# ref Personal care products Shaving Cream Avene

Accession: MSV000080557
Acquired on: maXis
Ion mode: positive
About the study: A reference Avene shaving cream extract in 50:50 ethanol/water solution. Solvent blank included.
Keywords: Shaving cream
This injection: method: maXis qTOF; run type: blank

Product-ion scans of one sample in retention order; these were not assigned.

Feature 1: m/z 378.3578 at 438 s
strong (>30%): 376.2003 130.1239 376.3740 134.0811 329.6769 295.8427 245.0537 265.8176 311.1364 275.1271 311.2592 376.3431 316.2516
medium (5-30%): 372.3216 244.1765 376.6943

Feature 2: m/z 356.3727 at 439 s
strong (>30%): 338.3356 339.3412 303.3005
medium (5-30%): 331.2988 201.9422 226.9432 319.1799 349.3222 313.1815 193.1948 213.2179 332.3039 354.3011 97.0492 295.2680 341.4009
weak (<5%): 318.7891

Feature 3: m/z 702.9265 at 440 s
strong (>30%): 430.9171 226.9549 566.8904 297.9536 431.9264 350.8854 340.8389 698.6470 700.1198 701.1412
medium (5-30%): 415.2089 684.4355 700.5251 613.3353 211.9100 432.9149 701.4204 421.3311 637.8106 685.6173 341.2686 498.8918 463.1438 431.8603 699.4990 184.0739 345.1895 230.0732 362.9322 576.9801 270.8055 431.9719 229.7535 227.1470
weak (<5%): 477.5773

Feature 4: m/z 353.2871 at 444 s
strong (>30%): 338.3314 332.3088 313.2918 331.3034 251.2893 149.0979 276.7032 235.9240 345.2268 131.0832 216.9256 264.2699 265.2635 123.1103 167.1746 338.3410 245.0881 311.3261
medium (5-30%): 314.2846 288.9233 235.2066 336.2427 351.2473 184.0768 180.7885 290.2553 350.1857 113.0428 342.9982 282.8982 226.9554 342.1368 345.1751 345.8073
weak (<5%): 219.2358

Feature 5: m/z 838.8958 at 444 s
strong (>30%): 226.9557 566.8909 242.9380 425.8100 634.8686 451.9760 163.0343 578.9988 301.2005 377.1425 263.8820 252.9568 703.8677 457.2943 472.8949 761.4590 299.1431 292.9147 301.2246 747.7664 430.8982 158.9635 365.1337 702.8740 809.4894 837.0481
medium (5-30%): 303.3653 775.1151 623.5405 300.2174

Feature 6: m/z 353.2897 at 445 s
strong (>30%): 331.3004 351.2437 313.2947 295.2787 270.3152 289.2600 303.2757 338.3482 336.2538 286.9238 220.9371 351.2724
medium (5-30%): 287.1967 288.9257 332.3020 311.2104 226.9526 147.0855 184.0688 189.1579 209.0881 241.0260 310.3113 341.2729 223.0917 192.9989 258.8977 219.0990 349.3043 351.2139 165.1594 249.1436 349.8286 321.3161 333.2986

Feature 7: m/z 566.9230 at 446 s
strong (>30%): 226.9507 362.9247 430.9126 535.2006 180.1845 563.8647 565.2683 533.3156 518.3284 141.0939 337.1039 524.3413 239.0905 300.3036 235.1341 429.3018 497.2056 294.9403 338.1090 424.8952 431.9124 565.3582 565.0934
medium (5-30%): 329.2402 140.1363 497.3519 500.8535 365.2705 500.4174 220.9281 363.9374 563.0148 413.2945 432.9113 519.0214 533.7842

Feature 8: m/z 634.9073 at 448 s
strong (>30%): 362.9272 226.9475 633.1978 560.0450 499.9277 433.2504 566.9006 431.1126 435.1777 633.3729 569.3090 430.9398 596.5217 632.2571 475.1724 590.3728
medium (5-30%): 302.2160 213.1076 499.1453 294.9366 430.9136 350.1965 327.3407 563.4676 497.0943

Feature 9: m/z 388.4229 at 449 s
strong (>30%): 386.2939 149.0298 291.2218 349.1739 348.1637 377.2389 385.2899 386.2432 386.1884
medium (5-30%): 378.4607

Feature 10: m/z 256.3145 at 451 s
strong (>30%): 254.1730 191.1710

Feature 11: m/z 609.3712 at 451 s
strong (>30%): 241.1369 584.6840 606.8997 383.2351 606.3708 359.1719 362.3037 226.9494 474.9255 576.8877 578.8311 607.3161 389.8439 390.3153 278.2105
medium (5-30%): 579.8508

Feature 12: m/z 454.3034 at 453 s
strong (>30%): 451.2822 385.1764 413.2667 415.2717 413.1081 420.8944 279.2664 452.3145 414.2813 435.3602 452.7708 320.8558 421.2822
medium (5-30%): 413.8402 365.1219
